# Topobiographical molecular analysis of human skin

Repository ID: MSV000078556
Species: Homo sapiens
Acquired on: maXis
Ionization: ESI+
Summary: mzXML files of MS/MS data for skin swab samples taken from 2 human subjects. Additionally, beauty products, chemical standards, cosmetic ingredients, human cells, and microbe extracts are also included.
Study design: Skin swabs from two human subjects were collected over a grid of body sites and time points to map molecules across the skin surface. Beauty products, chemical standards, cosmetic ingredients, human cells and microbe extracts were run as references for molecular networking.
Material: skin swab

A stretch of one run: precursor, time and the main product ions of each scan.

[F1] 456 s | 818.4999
mass_to_charge = [721.5066, 722.5103, 723.5161, 717.5602, 703.4967, 718.5693, 724.5151, 735.3937];
abundance = [1000, 482, 147, 57, 50, 42, 42, 42];

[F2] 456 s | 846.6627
mass_to_charge = [846.6508, 173.1519, 231.1933, 721.4979, 765.5319, 830.6265, 174.1581, 289.2278, 829.6251, 337.1021, 290.2406, 419.2380, 779.4130, 232.2011, 766.5316, 347.2756, 102.0634, 105.0720, 465.3444, 341.1827, 832.6298, 843.5540, 436.0436, 745.5775, 695.9787, 115.1095, 365.1302, 415.2856, 224.0804, 284.2609, 340.2982, 485.2672, 535.3305, 722.5771, 798.5812, 101.0947];
abundance = [1000, 189, 128, 106, 91, 67, 54, 53, 49, 38, 35, 35, 33, 32, 32, 27, 26, 26, 26, 26, 25, 25, 24, 24, 23, 22, 21, 21, 20, 20, 20, 20, 20, 20, 20, 19];

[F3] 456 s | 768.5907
mass_to_charge = [768.5831, 672.5244, 751.5645, 673.5266, 674.5370, 677.4853, 177.1118, 275.2726, 337.1047, 760.0384, 609.8982, 752.5667, 675.5287, 711.8591, 133.0847, 185.0974, 221.1402, 337.2646, 441.2277, 516.1351, 565.2841, 571.2605, 686.4993, 100.0707, 253.1630, 442.2221, 460.7838, 655.5013, 765.5851, 160.1319, 277.0997, 555.3176, 131.0685, 137.1347, 275.1473, 291.2182];
abundance = [1000, 593, 210, 197, 190, 138, 131, 115, 109, 95, 70, 70, 59, 52, 50, 50, 50, 50, 50, 50, 50, 50, 50, 48, 48, 48, 48, 48, 48, 45, 45, 45, 43, 43, 43, 43];

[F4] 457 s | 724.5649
mass_to_charge = [724.5563, 628.4990, 707.5264, 629.4893, 722.3235, 133.0812, 117.0879, 708.5337, 557.3190, 337.0997, 221.1171, 721.3283, 709.5299, 499.3716, 536.2758, 389.9449, 293.2861, 721.4285, 265.1593, 283.1525, 313.2910, 261.1846, 266.1659, 308.1813, 338.3330, 353.2143, 432.2532, 464.2386, 557.4487, 644.3836, 658.9036, 91.0534, 127.1469, 309.2852, 460.2888, 532.4226];
abundance = [1000, 185, 168, 130, 104, 92, 81, 76, 66, 59, 52, 50, 49, 47, 43, 42, 40, 40, 38, 38, 38, 36, 36, 36, 36, 36, 36, 36, 36, 36, 36, 35, 35, 35, 35, 35];

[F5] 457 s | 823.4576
mass_to_charge = [703.4935, 723.5081, 721.5015, 722.5122, 704.4950, 375.2035, 309.2784, 233.1766, 242.0793, 283.1123, 311.2919, 365.1283, 705.4920, 118.0590, 391.2848, 479.7661, 693.9274, 173.1544, 212.1313, 639.3567, 820.5386, 147.1019, 231.1621, 238.9590, 635.4615, 724.5117, 743.5510, 820.9393, 199.0764, 389.9528, 720.8679, 789.1758, 821.5181, 133.0834, 155.0110, 243.2097];
abundance = [1000, 774, 525, 307, 299, 277, 270, 219, 219, 219, 219, 212, 212, 204, 204, 190, 175, 168, 168, 168, 168, 161, 161, 161, 161, 161, 161, 161, 153, 153, 153, 153, 153, 146, 146, 146];

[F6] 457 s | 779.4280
mass_to_charge = [779.4206, 679.4837, 659.4732, 678.4842, 699.5160, 660.4746, 680.4827, 173.1491, 677.4816, 331.2092, 455.2185, 715.5186, 700.5333, 239.1803, 283.1792, 309.2769, 521.2244, 582.3141, 159.1096, 84.0799, 233.1705, 243.1384, 311.2973, 464.2557, 567.3090, 183.0986, 295.2252, 466.2927, 656.9198, 197.2237, 429.2946, 459.2401, 484.3514, 570.2963, 739.5151, 744.7471];
abundance = [1000, 382, 349, 129, 121, 102, 96, 82, 80, 71, 69, 69, 66, 63, 63, 63, 63, 63, 60, 58, 58, 58, 58, 58, 58, 55, 55, 55, 55, 52, 52, 52, 52, 52, 52, 52];

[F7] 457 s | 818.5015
mass_to_charge = [721.5062, 722.5119, 723.5092, 717.5585, 703.4850, 548.3299, 365.1359];
abundance = [1000, 385, 166, 81, 68, 43, 41];

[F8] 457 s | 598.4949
mass_to_charge = [598.4864, 581.4612, 582.4653, 133.0850, 343.3225, 371.2208, 299.2903, 221.1383, 309.1899, 177.1115, 233.1735, 537.4313, 175.1332, 472.3656, 595.3699, 141.1127, 372.2305, 283.1747, 583.4719, 149.0931, 295.6816, 443.3223, 118.0913, 485.2906, 493.4123, 178.1156, 183.1012, 289.1015, 313.2747, 471.3614, 587.5455, 117.0886, 241.1120, 169.1024, 210.2302, 281.1353];
abundance = [1000, 518, 254, 239, 116, 112, 103, 96, 92, 56, 49, 49, 47, 47, 47, 46, 45, 43, 40, 38, 38, 38, 35, 35, 35, 33, 33, 33, 33, 33, 33, 32, 32, 31, 31, 31];

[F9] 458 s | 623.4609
mass_to_charge = [133.0829, 124.0798, 615.4394, 614.9424, 117.0931, 177.1104, 111.0735, 621.4054, 122.0650, 613.3283, 617.3643, 155.0976, 199.0894, 282.1330, 429.8260, 489.0250, 616.4256, 111.1154, 147.1164, 220.1248, 238.1728, 250.1887, 309.1803, 576.3801, 590.4647, 620.5057, 426.2311];
abundance = [1000, 508, 454, 446, 308, 246, 200, 200, 192, 192, 192, 185, 185, 185, 185, 177, 177, 169, 169, 169, 169, 169, 169, 169, 169, 169, 162];

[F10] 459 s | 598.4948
mass_to_charge = [598.4861, 581.4597, 592.9224, 177.1109, 133.0847, 582.4658, 593.4223, 221.1402, 299.2929, 265.1651, 296.1961, 339.7116, 583.4683, 141.1104, 353.2186, 363.7881, 211.2432, 480.7960, 529.2847, 313.3072, 481.3067, 175.1337, 274.1785, 343.3149, 371.2216, 493.4184, 471.3640, 584.3932, 504.7886, 551.4395, 341.7792, 128.1510, 234.1764, 311.7591, 357.3321, 405.3665];
abundance = [1000, 973, 449, 241, 206, 175, 161, 146, 126, 109, 109, 97, 91, 82, 82, 80, 78, 76, 76, 74, 74, 68, 68, 68, 66, 64, 62, 58, 56, 56, 54, 52, 52, 52, 52, 52];

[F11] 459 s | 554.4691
mass_to_charge = [537.4337, 538.4385, 327.1987, 471.3607, 299.2935, 177.1079, 133.0862, 343.3199, 221.1371, 539.4429, 493.4057, 211.2383, 239.1510, 309.1928, 129.1274, 282.2198];
abundance = [1000, 231, 198, 132, 122, 85, 79, 74, 59, 56, 55, 53, 49, 46, 41, 41];

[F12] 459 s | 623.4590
mass_to_charge = [623.4508, 133.0851, 615.4357, 614.9355, 177.1087, 621.0847, 102.0686, 329.1715, 441.2276, 545.3989, 247.1351, 621.4050, 523.3644, 318.2050, 594.8885, 620.4775, 265.0674, 504.8422, 592.9243, 116.0778, 175.1378, 265.1581, 269.2855, 311.2698, 337.0952, 414.7509, 615.9227, 223.1260, 280.1395, 323.2360, 367.0797, 377.2374, 471.3464, 530.3876];
abundance = [1000, 240, 148, 121, 105, 89, 86, 84, 76, 76, 70, 67, 65, 62, 62, 62, 59, 59, 59, 57, 57, 57, 57, 57, 57, 57, 57, 54, 54, 54, 54, 54, 54, 54];

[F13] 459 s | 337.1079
mass_to_charge = [303.2382, 195.1768, 209.0241, 332.2151, 107.0848, 253.0207, 331.2236, 189.0184, 202.1288, 313.1990];
abundance = [1000, 957, 913, 913, 870, 870, 870, 826, 826, 696];

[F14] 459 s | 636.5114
mass_to_charge = [619.4760, 620.4778, 133.0852, 309.1891, 371.2227, 221.1330, 337.3055, 621.4832, 111.1175, 331.2115, 602.9019, 513.2753, 314.7002, 325.2085, 622.4872, 95.0847, 151.1100, 265.1776, 279.2418, 109.0993, 134.9572, 541.9194, 576.4501, 589.5471, 616.3717, 119.0916, 153.1280, 188.0738, 434.2477, 89.0573, 327.1906, 353.2099, 487.3996, 531.4338, 552.4370, 558.1735];
abundance = [1000, 291, 287, 184, 172, 160, 139, 115, 107, 107, 107, 102, 98, 98, 98, 90, 90, 90, 90, 86, 86, 86, 86, 86, 86, 82, 82, 82, 82, 78, 78, 78, 78, 78, 78, 78];

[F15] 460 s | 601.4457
mass_to_charge = [601.4390, 592.9253, 598.4789, 593.4269, 133.0854, 599.4957, 221.1350, 177.1087, 595.9099, 595.4018, 463.2496, 339.2812, 599.9377, 102.0636, 461.3046, 131.9463, 134.0856, 388.2939, 294.2217, 315.2507, 332.1905, 429.8221, 587.1698, 594.0578, 599.4439, 91.0553, 169.1127, 261.1090, 344.2523];
abundance = [1000, 176, 130, 87, 70, 54, 46, 45, 43, 37, 27, 26, 26, 24, 23, 22, 22, 22, 21, 21, 21, 21, 21, 21, 21, 20, 20, 20, 20];

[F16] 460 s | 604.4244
mass_to_charge = [604.4169, 601.4382, 601.9431, 602.4425, 592.9284, 593.4276, 593.9304, 365.1299, 597.9379, 177.1115, 369.0977, 215.1506, 221.1378, 246.1361, 139.0763, 441.2224, 585.4271, 595.3877, 140.1004, 230.1445, 363.7923, 183.1362, 239.1434, 341.1644, 594.9324, 601.2337, 117.0846, 135.1144, 187.1181, 337.2427, 342.2154, 342.2632, 518.3009, 521.0928];
abundance = [1000, 576, 424, 311, 182, 107, 104, 102, 93, 90, 84, 75, 75, 75, 72, 72, 72, 72, 69, 69, 69, 66, 66, 66, 66, 66, 63, 63, 63, 63, 63, 63, 63, 63];

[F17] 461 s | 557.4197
mass_to_charge = [557.4133, 548.8968, 554.4618, 549.4004, 133.0858, 555.4678, 372.0989, 551.8747, 551.3759, 540.4027, 549.9040, 223.0629, 373.0970, 341.7766, 537.4416, 371.0970, 479.2483, 177.1165, 175.0958, 313.3148, 225.0384, 289.1625, 131.0663, 548.2789, 89.0611, 243.1540, 267.0165, 363.7890, 428.2655, 507.2755, 105.0700, 300.0584, 550.3967, 124.0832, 283.2596, 328.2021];
abundance = [1000, 428, 303, 270, 197, 145, 133, 102, 94, 93, 86, 69, 65, 64, 64, 61, 58, 53, 48, 48, 47, 44, 39, 39, 36, 35, 35, 35, 35, 35, 33, 33, 33, 32, 32, 32];

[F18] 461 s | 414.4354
mass_to_charge = [396.4182, 175.1309, 317.3037, 397.4203, 107.0700, 412.3147, 318.2996, 117.0871, 187.0293, 411.3003, 412.1719, 378.4068, 385.2286, 185.0921, 233.1736, 412.7655, 89.0517, 108.0747, 209.1507, 329.2295, 369.3270, 412.3540, 177.0906, 411.3544, 393.3251];
abundance = [1000, 400, 400, 393, 371, 364, 307, 264, 229, 221, 179, 164, 157, 143, 143, 143, 136, 136, 136, 136, 136, 136, 129, 100, 93];

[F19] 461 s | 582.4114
mass_to_charge = [579.9290, 579.4267, 582.4050, 571.4120, 580.4289, 570.9091, 177.1094, 133.0836, 124.0804, 573.3901, 571.9103, 569.3115, 221.1351, 441.2266, 411.7361, 267.1205, 571.9785, 142.0936, 287.1982, 421.2424, 337.1479, 341.7817, 459.2872, 132.0309, 103.0662, 278.0372, 369.1971, 377.2077, 576.2039];
abundance = [1000, 739, 611, 368, 349, 334, 132, 126, 118, 116, 97, 80, 76, 76, 69, 63, 63, 61, 61, 61, 57, 57, 57, 55, 53, 53, 53, 53, 53];

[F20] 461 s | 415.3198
mass_to_charge = [396.4200, 107.0706, 397.4200, 339.2879, 317.3040, 413.2847, 187.0257, 378.4093, 203.1732, 221.2089, 233.1585, 259.1644, 161.1298, 397.2578, 115.1053, 267.1530, 317.2484, 338.1928, 366.3984, 384.1835, 398.4356, 175.1302];
abundance = [1000, 600, 518, 476, 406, 229, 200, 177, 135, 135, 135, 129, 124, 124, 118, 118, 118, 118, 118, 118, 112, 100];

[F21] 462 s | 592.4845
mass_to_charge = [575.4499, 592.4763, 327.1998, 576.4537, 133.0864, 177.1074, 381.3349, 175.0932, 221.1351, 123.1181, 309.1834, 328.2065, 531.4302, 577.4634, 590.3975, 173.1499, 487.3979, 219.1228, 109.1009, 141.1118, 255.2394, 139.1490, 264.1620, 134.0903, 148.9767, 472.2709, 318.7055, 131.0663, 225.7801, 281.1356, 337.1167, 99.0412, 113.0244, 192.1805, 199.0877, 257.2412];
abundance = [1000, 880, 377, 359, 264, 233, 193, 138, 120, 117, 110, 110, 110, 110, 110, 107, 107, 104, 80, 80, 80, 77, 74, 71, 71, 71, 68, 64, 64, 64, 64, 61, 61, 61, 61, 61];

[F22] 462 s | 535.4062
mass_to_charge = [535.3992, 526.8876, 527.3882, 133.0854, 527.8890, 102.0675, 177.1089, 529.8621, 313.3112, 414.7570, 117.0875, 371.0997, 481.2569, 493.3232, 444.7345, 407.2558, 417.2347, 471.6705, 221.1340, 333.1827, 359.3580, 529.3613, 146.0958, 274.1754, 505.3832, 135.1006, 363.7849, 407.8122, 518.8737, 529.7884, 205.1533, 484.8312, 530.3651];
abundance = [1000, 490, 248, 142, 138, 72, 70, 70, 54, 50, 41, 41, 41, 41, 38, 37, 37, 37, 35, 35, 35, 35, 34, 34, 34, 33, 33, 33, 33, 33, 31, 31, 31];

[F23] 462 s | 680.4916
mass_to_charge = [365.1353, 680.4863, 337.1031, 366.1366, 492.2391, 133.0837, 221.1417, 338.1089, 339.2869, 437.3318, 135.0890, 361.7174, 678.5092, 177.1102, 247.2166, 671.9458, 111.1134, 188.1012, 268.2525, 647.3752, 674.7265, 425.2346, 469.3978, 607.7989, 121.0983, 124.0788, 191.1016, 281.1889, 362.1600, 423.2567, 578.3726, 663.2848, 138.0887, 207.2001, 276.2700, 277.2820];
abundance = [1000, 845, 513, 306, 211, 162, 158, 125, 125, 117, 106, 102, 98, 94, 94, 91, 87, 87, 87, 87, 87, 83, 83, 83, 79, 79, 79, 79, 79, 79, 79, 79, 76, 76, 76, 76];

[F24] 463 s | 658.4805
mass_to_charge = [658.4745, 656.4813, 133.0869, 177.1141, 221.1409, 649.9636, 656.6042, 109.1016, 97.1031, 347.2987, 365.1323, 539.3680, 89.0611, 153.0937, 340.7240, 157.1197, 222.1324, 491.3098, 607.7744, 608.4509, 119.0830, 252.1835, 470.3130, 491.4200, 518.3509, 650.4610, 109.0338, 115.0669, 139.1420, 338.1051, 394.2086, 467.3556, 653.6324, 277.2852, 283.1693, 327.1991];
abundance = [1000, 208, 113, 111, 77, 72, 66, 61, 57, 57, 57, 57, 54, 54, 54, 52, 52, 52, 52, 52, 50, 50, 50, 50, 50, 50, 48, 48, 48, 48, 48, 48, 48, 45, 45, 45];

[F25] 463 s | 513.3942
mass_to_charge = [504.8747, 505.3754, 507.3484, 133.0837, 505.8724, 507.8508, 510.3915, 177.1126, 508.3515, 511.3967, 102.0673, 506.3744, 384.2361, 300.2269, 221.1371, 232.1317, 313.3067, 393.7567, 506.8795, 393.2491, 422.2469, 511.3492, 358.3373, 389.2780, 421.2329];
abundance = [1000, 439, 240, 212, 193, 119, 118, 113, 106, 92, 82, 75, 61, 58, 57, 56, 56, 53, 53, 47, 45, 45, 44, 41, 41];

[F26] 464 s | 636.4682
mass_to_charge = [636.4606, 133.0827, 628.4459, 627.9529, 177.1120, 630.4244, 630.9355, 95.0831, 628.9474, 109.0994, 97.1007, 619.4786, 634.4450, 221.1353, 467.3708, 102.0662, 292.8660, 631.4135, 633.3602, 437.2318, 615.6909, 134.0902, 144.0770, 111.1143, 141.1118, 311.2975, 117.0874, 272.1905, 377.8036, 569.0103, 629.4796];
abundance = [1000, 115, 95, 86, 82, 82, 80, 67, 65, 64, 47, 42, 42, 40, 39, 35, 35, 34, 34, 33, 33, 32, 32, 29, 29, 29, 28, 28, 28, 28, 27];

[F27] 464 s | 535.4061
mass_to_charge = [535.3995, 526.8856, 527.3817, 529.3649, 527.8913, 526.3934, 254.1351, 504.8825, 529.8541, 177.1098, 528.3887, 102.0654, 276.1540, 533.8419, 133.0846, 186.9468, 199.0287, 482.8674, 184.0737, 257.2443, 339.7300, 497.4009, 505.3606, 533.3692, 371.2282, 382.2918, 490.3537, 532.4396, 533.2441, 533.2762, 125.1284, 271.2041, 457.3446];
abundance = [1000, 532, 331, 149, 123, 94, 84, 84, 84, 81, 81, 78, 75, 75, 71, 71, 71, 71, 68, 68, 68, 68, 68, 68, 65, 65, 65, 65, 65, 65, 62, 62, 62];

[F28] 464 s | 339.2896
mass_to_charge = [339.2849, 337.1035, 163.0737, 105.0312, 166.9222, 302.2938, 247.2384, 337.2135, 116.9792, 140.9843, 185.0001, 189.1250, 246.0706, 321.2094];
abundance = [1000, 435, 82, 40, 37, 30, 27, 26, 24, 24, 24, 24, 24, 22];

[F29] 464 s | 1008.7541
mass_to_charge = [1008.7415, 991.7053, 1005.7521, 523.3644, 89.0573, 855.2062, 1005.6699, 259.0875, 1004.7576, 992.7122, 207.0054, 344.2301, 134.0833, 177.1118, 217.1938, 832.5495, 288.0950, 346.0844, 428.8745, 685.4690, 993.6933, 1006.7711, 1005.6119];
abundance = [1000, 91, 72, 68, 46, 42, 41, 39, 39, 36, 34, 34, 33, 33, 33, 33, 31, 31, 31, 31, 24, 24, 23];

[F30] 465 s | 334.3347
mass_to_charge = [149.0584, 107.0687, 317.3065, 211.2404, 301.1737, 290.2080, 105.0292, 141.1590, 150.0653, 225.1441, 194.9270, 220.2134, 236.0971, 332.3369];
abundance = [1000, 955, 545, 309, 245, 227, 200, 200, 200, 182, 173, 173, 173, 155];

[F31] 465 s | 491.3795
mass_to_charge = [482.8602, 491.3728, 483.3612, 485.3376, 483.8615, 485.8391, 370.7358, 133.0850, 313.3123, 486.3383, 362.2203, 373.2149, 484.3625, 177.1086, 317.7052, 373.7126, 225.2566, 475.3444, 221.1345];
abundance = [1000, 886, 574, 539, 286, 216, 127, 112, 84, 82, 53, 51, 48, 47, 46, 46, 43, 43, 41];

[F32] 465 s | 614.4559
mass_to_charge = [605.9322, 133.0849, 606.4347, 111.1159, 608.4089, 199.1241, 177.1107, 612.4950, 606.9286, 207.2143, 123.1145, 611.3917, 393.2011, 595.4803, 102.0674, 188.1022, 612.4000, 412.2525, 345.8625, 112.1194, 337.1122, 403.2757, 95.0809, 135.0335, 144.0746, 565.3502, 586.4184, 146.1005, 325.1994, 517.3507];
abundance = [1000, 508, 402, 341, 329, 251, 246, 240, 229, 212, 201, 190, 184, 179, 173, 173, 173, 162, 156, 145, 145, 145, 140, 140, 140, 140, 140, 134, 134, 134];

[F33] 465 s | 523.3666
mass_to_charge = [523.3592, 521.2130, 309.2759, 311.2942, 485.3698, 202.1033, 521.3497, 313.2593, 199.1185, 493.3359, 508.4286, 520.3641, 267.1951, 91.0534, 311.2077, 209.1247, 177.1141, 298.2754, 441.3387, 173.1308, 251.0858, 265.1471, 285.2707, 310.2743, 384.1833, 405.0784, 96.0936, 99.0412, 144.1008, 211.0959, 480.0971, 205.1474, 283.1716, 304.1980, 494.3195, 503.3929];
abundance = [1000, 150, 74, 57, 56, 54, 51, 49, 45, 45, 45, 44, 42, 40, 40, 39, 37, 37, 37, 35, 35, 35, 35, 35, 35, 35, 34, 34, 34, 34, 34, 32, 32, 32, 32, 32];

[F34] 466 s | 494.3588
mass_to_charge = [482.8614, 483.3598, 491.3724, 485.3369, 491.8742, 485.8370, 492.3772, 133.0848, 483.8591, 177.1121, 362.7235, 486.3395, 474.8498, 474.3461, 373.7159, 484.3601, 373.2072, 210.1141, 313.3070, 362.2175, 371.2360, 199.1228, 300.2268, 370.7336, 486.8401, 265.1645, 166.0896, 317.7052, 221.1382, 401.3616];
abundance = [1000, 815, 622, 560, 522, 419, 261, 242, 213, 140, 107, 107, 92, 87, 79, 79, 77, 62, 62, 62, 62, 59, 58, 58, 58, 57, 53, 53, 46, 45];

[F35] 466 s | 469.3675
mass_to_charge = [460.8469, 469.3610, 461.3488, 463.3254, 461.8468, 463.8271, 351.1973, 348.7213, 462.3501, 133.0849, 351.6948, 340.2066, 452.3328, 466.3673];
abundance = [1000, 680, 520, 520, 191, 180, 117, 102, 88, 84, 64, 63, 57, 41];

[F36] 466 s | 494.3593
mass_to_charge = [483.3624, 485.3381, 482.8604, 491.3746, 491.8713, 494.3524, 483.8610, 485.8387, 492.3742, 133.0852, 232.1273, 370.7311, 486.3415, 373.2068, 484.3705, 474.3405, 362.2190, 373.7176, 102.0654, 481.2654, 177.1116, 313.3071, 491.3237, 265.1677, 479.4090, 486.8364, 377.2128, 479.2436, 233.1765, 415.2603];
abundance = [1000, 940, 873, 797, 775, 743, 428, 309, 271, 201, 174, 157, 130, 117, 114, 111, 108, 108, 103, 100, 98, 92, 92, 84, 84, 84, 81, 81, 76, 76];

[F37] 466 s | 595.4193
mass_to_charge = [592.9343, 592.4341, 595.4141, 593.4382, 584.4191, 583.9163, 133.0849, 586.3963, 177.1090, 584.9200, 349.1832, 122.0650];
abundance = [1000, 628, 553, 393, 187, 140, 126, 71, 69, 66, 44, 42];

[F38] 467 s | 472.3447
mass_to_charge = [463.3236, 472.3388, 460.8459, 461.3473, 463.8258, 469.3587, 469.8634, 133.0840, 461.8479, 351.1980, 254.1423, 470.3659, 340.2061, 464.3291, 351.6985, 177.1104, 188.1004, 348.7306, 340.7125, 462.3436, 309.2816, 210.1137, 243.1512, 320.1790, 232.1272, 298.1689, 341.2043, 199.1212, 452.3343, 221.1374, 333.1878];
abundance = [1000, 632, 619, 556, 500, 426, 288, 212, 165, 156, 137, 137, 119, 106, 93, 92, 73, 63, 54, 53, 51, 50, 50, 50, 49, 49, 48, 47, 47, 45, 45];

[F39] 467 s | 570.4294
mass_to_charge = [561.9075, 562.4083, 564.3838, 133.0854, 102.0659, 568.4467, 177.1115, 562.9124, 109.1015, 254.1445, 563.4117, 366.1394, 561.9987, 349.1792, 566.7407, 249.1646, 481.2652, 199.1324, 564.8818, 261.1266, 421.8137, 562.0930, 562.2579, 295.7001, 567.0815, 95.0886, 400.2788, 504.3196, 276.1539, 302.2073];
abundance = [1000, 889, 514, 477, 347, 329, 301, 236, 199, 199, 190, 176, 171, 167, 167, 162, 162, 157, 157, 130, 130, 125, 125, 120, 120, 116, 116, 116, 111, 111];

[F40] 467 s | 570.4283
mass_to_charge = [570.4211, 561.9061, 562.4091, 133.0845, 177.1109, 564.3831, 562.9091, 102.0670, 436.7688, 564.8901, 144.0781, 563.4148, 568.4357, 437.2756, 124.0776, 393.2034, 295.6856, 439.2552, 109.0977, 134.0879, 111.1142, 551.4377, 299.1404, 511.4049, 349.1811, 531.7941];
abundance = [1000, 243, 199, 91, 60, 49, 47, 31, 28, 27, 26, 23, 22, 22, 18, 18, 17, 17, 16, 15, 13, 13, 13, 12, 12, 12];
